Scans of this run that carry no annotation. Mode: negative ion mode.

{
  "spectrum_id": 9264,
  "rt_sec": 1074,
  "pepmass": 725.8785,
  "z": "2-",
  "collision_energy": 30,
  "data": [[112.9854, 618], [113.9887, 92], [173.4860, 288], [180.9729, 324], [181.9762, 91], [248.9605, 999], [249.9640, 392], [316.9476, 586], [317.9510, 293], [384.9357, 209], [452.9234, 65]]
}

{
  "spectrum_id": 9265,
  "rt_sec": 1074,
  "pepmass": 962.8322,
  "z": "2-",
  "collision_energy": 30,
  "data": [[80.9400, 71], [90.9915, 80], [99.5324, 69], [103.1693, 65], [103.5625, 82], [103.8267, 69], [105.6147, 75], [112.9855, 999], [125.1162, 77], [135.6868, 85], [162.1090, 82], [173.4879, 626], [180.9728, 287], [189.3212, 85], [191.4729, 85], [193.2845, 78], [223.4139, 78], [248.9604, 787], [316.9479, 611], [384.9352, 293], [411.6313, 83], [428.5615, 79], [452.9211, 118], [520.9111, 112], [588.8962, 104], [1444.0928, 88]]
}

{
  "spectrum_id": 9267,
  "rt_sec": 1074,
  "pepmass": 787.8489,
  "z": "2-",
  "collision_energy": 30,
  "data": [[77.0854, 131], [77.5080, 121], [85.8793, 119], [96.5500, 114], [112.9854, 933], [173.4884, 712], [180.9729, 226], [195.9487, 117], [215.0601, 150], [219.5303, 121], [225.9265, 112], [232.4321, 130], [235.5069, 136], [238.9315, 438], [248.9601, 999], [288.5656, 140], [306.9184, 327], [316.9480, 590], [374.9050, 198], [384.9351, 226], [442.8942, 303], [520.9114, 152]]
}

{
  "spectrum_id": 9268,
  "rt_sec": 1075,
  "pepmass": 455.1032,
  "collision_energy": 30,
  "data": [[112.9854, 999], [114.9897, 184], [180.9726, 57], [341.1097, 97]]
}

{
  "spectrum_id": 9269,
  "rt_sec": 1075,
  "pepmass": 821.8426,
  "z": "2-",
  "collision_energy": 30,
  "data": [[76.6471, 87], [77.1068, 87], [77.9720, 105], [77.9746, 87], [87.0093, 84], [104.9654, 90], [112.9854, 669], [124.9997, 88], [159.8351, 106], [166.3386, 101], [173.4884, 999], [180.9721, 185], [248.9609, 649], [306.9193, 339], [316.9486, 495], [327.5850, 85], [374.9072, 180], [384.9351, 193], [442.8930, 143], [492.8340, 91], [524.9055, 87], [636.5808, 89], [1017.1290, 102], [1207.3802, 96], [1228.3730, 96], [1464.0166, 115]]
}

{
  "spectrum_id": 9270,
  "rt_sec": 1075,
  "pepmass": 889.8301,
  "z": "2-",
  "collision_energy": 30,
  "data": [[89.6093, 91], [93.3082, 80], [112.9854, 425], [128.8353, 110], [173.4851, 999], [173.4944, 203], [180.9726, 150], [216.6931, 92], [236.4418, 92], [238.9311, 174], [248.9606, 432], [253.5781, 97], [306.9184, 211], [316.9476, 229], [374.9064, 145], [1267.8579, 97], [1309.2473, 112], [1448.5769, 100], [1715.9254, 104]]
}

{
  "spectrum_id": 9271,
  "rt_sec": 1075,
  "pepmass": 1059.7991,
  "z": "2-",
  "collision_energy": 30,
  "data": [[80.5738, 305], [84.2633, 273], [86.4885, 286], [93.6393, 313], [111.5904, 273], [112.9852, 910], [114.9317, 278], [123.1798, 315], [131.4044, 266], [173.4893, 999], [180.9725, 491], [213.3150, 295], [215.9839, 348], [227.0809, 269], [238.9321, 288], [248.9601, 868], [273.7258, 309], [303.8427, 327], [316.9484, 396], [337.2025, 325], [380.8924, 294], [549.6007, 323], [672.1101, 336], [697.7870, 333], [788.2903, 279], [1011.0102, 298], [1046.4434, 300], [1302.1937, 319]]
}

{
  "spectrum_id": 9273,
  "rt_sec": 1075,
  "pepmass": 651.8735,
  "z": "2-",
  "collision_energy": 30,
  "data": [[75.4884, 63], [91.7819, 68], [102.9564, 211], [112.9854, 999], [116.5727, 68], [170.9432, 70], [173.4840, 422], [173.4933, 206], [180.9728, 233], [238.9314, 490], [248.9601, 916], [306.9191, 481], [316.9478, 358], [326.5258, 70], [358.5288, 78], [365.1658, 74], [374.9052, 328], [384.9364, 143], [405.7054, 84], [406.5355, 96], [406.5930, 77], [415.7362, 69], [442.8970, 109], [498.4684, 67], [969.7973, 73]]
}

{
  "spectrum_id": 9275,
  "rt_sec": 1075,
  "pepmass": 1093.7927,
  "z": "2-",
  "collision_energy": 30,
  "data": [[84.8620, 224], [87.6099, 174], [100.9932, 196], [109.4850, 181], [112.9850, 689], [140.8460, 191], [148.8083, 235], [148.8166, 429], [148.8252, 427], [148.8344, 999], [148.8433, 484], [148.8515, 373], [162.9165, 183], [173.4889, 678], [187.4911, 174], [248.9604, 428], [302.5391, 173], [345.6001, 199], [353.0900, 175], [1053.0302, 215], [1184.1237, 223], [1208.2023, 231], [1392.4049, 209]]
}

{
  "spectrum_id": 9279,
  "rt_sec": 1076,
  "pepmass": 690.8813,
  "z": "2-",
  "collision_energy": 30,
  "data": [[112.9854, 842], [173.4824, 83], [173.4923, 110], [180.9728, 347], [248.9604, 999], [316.9477, 721], [384.9349, 358], [418.8308, 47], [452.9225, 145], [520.9112, 56]]
}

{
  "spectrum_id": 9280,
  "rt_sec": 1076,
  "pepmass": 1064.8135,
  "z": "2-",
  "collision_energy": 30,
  "data": [[76.7893, 75], [83.2144, 83], [84.8337, 69], [89.1697, 67], [100.3490, 77], [109.8702, 71], [112.9854, 598], [173.4874, 999], [180.9730, 182], [218.5093, 72], [219.0543, 78], [229.8473, 71], [248.9605, 770], [263.5214, 69], [316.9476, 616], [384.9343, 474], [405.5700, 75], [405.8805, 81], [452.9229, 281], [520.9092, 171], [1046.2958, 93], [1168.1449, 86], [1453.4807, 96], [1712.3120, 87]]
}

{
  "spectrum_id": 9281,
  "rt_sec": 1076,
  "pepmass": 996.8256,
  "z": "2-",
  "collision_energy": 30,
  "data": [[79.3607, 48], [94.9250, 44], [112.9854, 600], [120.9157, 46], [121.7941, 47], [128.0219, 44], [173.4871, 309], [180.9732, 229], [189.9688, 53], [189.9812, 45], [248.9604, 850], [261.1707, 55], [292.5727, 45], [316.9476, 999], [384.9352, 472], [407.8677, 55], [414.7639, 49], [452.9227, 327], [520.9113, 170], [588.8959, 72], [593.8842, 55], [764.0594, 53], [880.6204, 58], [895.5479, 48], [959.6598, 65], [1030.0103, 59], [1533.3739, 53], [1725.8292, 56]]
}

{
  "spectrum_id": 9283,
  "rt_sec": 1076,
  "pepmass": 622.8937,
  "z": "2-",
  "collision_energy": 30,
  "data": [[112.9854, 892], [173.4826, 70], [173.4924, 90], [180.9728, 367], [248.9604, 999], [316.9477, 632], [384.9355, 178], [452.9222, 58]]
}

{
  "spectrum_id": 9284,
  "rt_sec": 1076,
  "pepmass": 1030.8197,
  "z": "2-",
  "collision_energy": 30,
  "data": [[87.8249, 113], [107.0780, 98], [110.8850, 108], [112.9855, 999], [126.5006, 98], [157.8093, 102], [173.4829, 362], [173.4925, 392], [174.2466, 110], [180.9726, 411], [183.7470, 106], [187.0375, 112], [248.9604, 839], [268.1255, 101], [316.9475, 240], [384.9361, 167], [407.4149, 159], [443.1182, 112], [520.9112, 159], [563.9871, 117], [584.4202, 120], [612.7943, 122], [640.5671, 121], [720.3237, 126], [913.8566, 141]]
}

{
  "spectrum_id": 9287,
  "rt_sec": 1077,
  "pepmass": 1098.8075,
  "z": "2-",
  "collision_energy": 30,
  "data": [[79.1159, 175], [112.9853, 942], [115.0621, 175], [125.2461, 171], [129.0295, 191], [173.4835, 999], [173.4930, 759], [180.9732, 405], [192.8507, 192], [248.9600, 815], [307.0127, 207], [316.9472, 469], [406.5145, 213], [548.8215, 187], [903.6728, 185], [1237.9495, 194]]
}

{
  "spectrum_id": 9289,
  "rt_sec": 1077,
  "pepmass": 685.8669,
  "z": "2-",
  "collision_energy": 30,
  "data": [[77.6376, 84], [78.6884, 96], [81.1791, 113], [102.9566, 231], [103.0026, 85], [108.8231, 93], [112.9855, 999], [143.4214, 102], [152.3997, 86], [156.3262, 105], [173.4821, 328], [173.4916, 604], [180.9731, 259], [210.8550, 96], [238.9316, 557], [248.9603, 992], [306.9184, 579], [316.9467, 519], [374.9074, 364], [384.9364, 180], [442.8950, 177], [505.2672, 99], [1004.4176, 114]]
}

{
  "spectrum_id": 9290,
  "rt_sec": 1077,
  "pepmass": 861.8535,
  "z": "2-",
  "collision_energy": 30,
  "data": [[88.9691, 71], [94.3382, 60], [112.9854, 805], [113.9886, 76], [117.2852, 60], [122.7465, 57], [148.9366, 68], [173.4837, 361], [173.4931, 203], [180.9726, 271], [248.9603, 999], [249.9640, 269], [281.8421, 62], [316.9475, 782], [317.9510, 270], [359.1584, 64], [384.9354, 333], [385.9380, 214], [406.3461, 76], [452.9242, 216], [461.1900, 74], [491.1425, 59], [520.9111, 71], [589.8983, 65], [729.1788, 75], [937.3983, 66], [1073.0712, 68], [1141.8556, 60]]
}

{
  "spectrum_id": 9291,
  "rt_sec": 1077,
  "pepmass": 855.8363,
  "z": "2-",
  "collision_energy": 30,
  "data": [[89.6328, 172], [101.2689, 151], [108.2055, 167], [112.9855, 999], [118.6868, 171], [148.8074, 167], [148.8150, 319], [148.8237, 411], [148.8325, 828], [148.8413, 434], [148.8504, 377], [148.8578, 270], [173.4896, 632], [177.6920, 154], [180.9731, 321], [198.4204, 155], [208.4225, 160], [226.2899, 168], [248.9610, 867], [261.9691, 186], [291.0846, 155], [306.9195, 271], [308.4057, 164], [316.9482, 562], [374.9060, 262], [536.3877, 167], [578.8689, 255], [1648.2650, 174]]
}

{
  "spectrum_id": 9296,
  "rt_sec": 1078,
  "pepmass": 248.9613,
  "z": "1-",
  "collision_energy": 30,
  "data": [[112.9853, 999]]
}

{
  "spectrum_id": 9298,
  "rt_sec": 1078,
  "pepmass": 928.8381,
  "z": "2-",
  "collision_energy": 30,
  "data": [[112.9854, 510], [173.4857, 277], [180.9728, 204], [248.9603, 999], [316.9477, 929], [384.9356, 581], [452.9235, 223], [520.9086, 102], [1466.5924, 40]]
}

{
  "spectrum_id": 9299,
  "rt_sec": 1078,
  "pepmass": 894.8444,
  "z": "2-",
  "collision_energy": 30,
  "data": [[76.7947, 62], [88.2826, 76], [112.9854, 999], [152.2191, 69], [173.4863, 421], [175.7195, 71], [180.9729, 347], [187.3150, 68], [229.6589, 68], [240.9709, 67], [248.9604, 920], [253.5585, 71], [280.1106, 66], [283.3842, 60], [316.9476, 545], [357.7295, 64], [384.9350, 357], [452.9225, 321], [458.7249, 71], [520.9090, 128], [588.8981, 140], [950.2881, 73], [1212.1144, 71], [1328.8079, 67], [1347.3413, 66], [1443.7510, 74], [1522.3696, 72], [1749.8635, 69]]
}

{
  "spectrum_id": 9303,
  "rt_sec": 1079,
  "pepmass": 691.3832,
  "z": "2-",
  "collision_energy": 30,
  "data": [[112.9854, 940], [173.4846, 77], [180.9729, 301], [248.9604, 999], [316.9477, 680], [384.9352, 292], [452.9228, 125], [520.9108, 49]]
}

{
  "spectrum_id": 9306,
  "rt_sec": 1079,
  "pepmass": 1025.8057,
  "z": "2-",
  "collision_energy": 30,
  "data": [[81.0134, 78], [87.0710, 80], [96.3125, 87], [112.9851, 356], [128.1379, 93], [173.4871, 999], [177.6645, 93], [212.3769, 86], [232.1927, 89], [248.9605, 222], [910.5084, 96]]
}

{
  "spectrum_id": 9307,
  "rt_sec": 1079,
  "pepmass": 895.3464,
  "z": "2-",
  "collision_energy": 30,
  "data": [[112.9854, 878], [148.8176, 93], [148.8256, 82], [148.8346, 175], [148.8429, 87], [148.8511, 62], [148.8596, 53], [173.4852, 92], [180.9731, 316], [233.4547, 40], [248.9605, 999], [271.0523, 41], [316.9477, 658], [317.9516, 41], [384.9345, 401], [452.9224, 252], [520.9114, 189], [588.8979, 111], [656.8842, 55], [1047.8732, 44], [1255.9655, 46], [1461.9589, 40], [1696.5289, 40]]
}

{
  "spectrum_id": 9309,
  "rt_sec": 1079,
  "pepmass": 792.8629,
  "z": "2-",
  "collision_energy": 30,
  "data": [[112.9854, 370], [173.4837, 54], [180.9728, 212], [248.9604, 999], [316.9476, 749], [384.9351, 245], [452.9224, 88]]
}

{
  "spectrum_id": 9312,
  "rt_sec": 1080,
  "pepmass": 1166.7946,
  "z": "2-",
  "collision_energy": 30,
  "data": [[103.3884, 120], [112.4704, 117], [112.5570, 102], [112.9855, 577], [138.6148, 133], [154.6687, 108], [160.4589, 112], [173.4868, 999], [180.9727, 198], [220.8058, 124], [248.9602, 421], [316.9481, 260], [601.9386, 132], [706.3715, 127], [759.9335, 149], [778.7179, 136], [817.6009, 130], [846.7079, 141], [930.1066, 123], [1628.1442, 162]]
}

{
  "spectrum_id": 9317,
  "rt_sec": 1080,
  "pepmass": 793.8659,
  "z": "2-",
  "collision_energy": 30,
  "data": [[112.9854, 636], [113.7877, 44], [118.2513, 41], [173.4871, 383], [180.9729, 241], [200.8648, 41], [248.9603, 999], [249.9640, 348], [316.9475, 579], [317.9509, 284], [384.9346, 256], [385.9386, 149], [452.9235, 139], [520.9089, 45], [748.8752, 41], [1157.5929, 44], [1519.5513, 48]]
}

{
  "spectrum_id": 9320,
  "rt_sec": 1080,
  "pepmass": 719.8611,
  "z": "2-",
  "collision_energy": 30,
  "data": [[102.9564, 217], [105.1037, 97], [112.9855, 872], [125.1252, 111], [173.4888, 999], [180.9725, 289], [187.9788, 115], [195.1445, 125], [198.0082, 118], [238.9315, 402], [248.9605, 885], [271.4242, 110], [306.9189, 481], [316.9470, 310], [350.9489, 131], [374.9067, 257], [442.8918, 227], [452.9207, 138], [481.5398, 119], [539.9047, 114], [546.7153, 124], [584.7721, 117], [731.0815, 134], [939.3467, 129], [1072.8416, 175], [1236.4136, 129]]
}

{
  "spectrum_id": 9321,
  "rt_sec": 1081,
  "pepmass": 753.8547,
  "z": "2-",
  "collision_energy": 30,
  "data": [[86.5529, 111], [98.3414, 108], [102.9566, 167], [105.8034, 117], [112.3178, 122], [112.9855, 952], [119.8003, 109], [173.4813, 155], [173.4903, 799], [180.9725, 300], [238.9315, 491], [248.9602, 999], [288.2518, 113], [306.9188, 473], [316.9476, 452], [364.4858, 107], [364.8107, 113], [369.6788, 111], [374.9075, 266], [384.9350, 163], [442.8929, 177], [510.8837, 136], [530.2500, 128], [713.7357, 108], [861.3048, 115], [1070.6805, 120], [1092.8088, 121], [1401.0935, 120]]
}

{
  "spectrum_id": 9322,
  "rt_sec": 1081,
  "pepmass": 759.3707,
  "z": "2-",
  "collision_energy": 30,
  "data": [[112.9854, 920], [173.4858, 80], [180.9728, 337], [248.9603, 999], [316.9477, 799], [384.9352, 357], [452.9223, 225], [520.9095, 113], [588.8959, 40]]
}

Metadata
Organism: Helicoverpa armigera
Mass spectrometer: Thermo Fusion Tribrid Orbitrap
Study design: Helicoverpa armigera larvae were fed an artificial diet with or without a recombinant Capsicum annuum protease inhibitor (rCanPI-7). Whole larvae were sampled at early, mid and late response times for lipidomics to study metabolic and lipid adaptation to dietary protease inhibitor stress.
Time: early response (0.5-6 h)
Material: whole larvae
Medium: artificial diet
Treatment: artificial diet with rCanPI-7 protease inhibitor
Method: negative mode
Dataset: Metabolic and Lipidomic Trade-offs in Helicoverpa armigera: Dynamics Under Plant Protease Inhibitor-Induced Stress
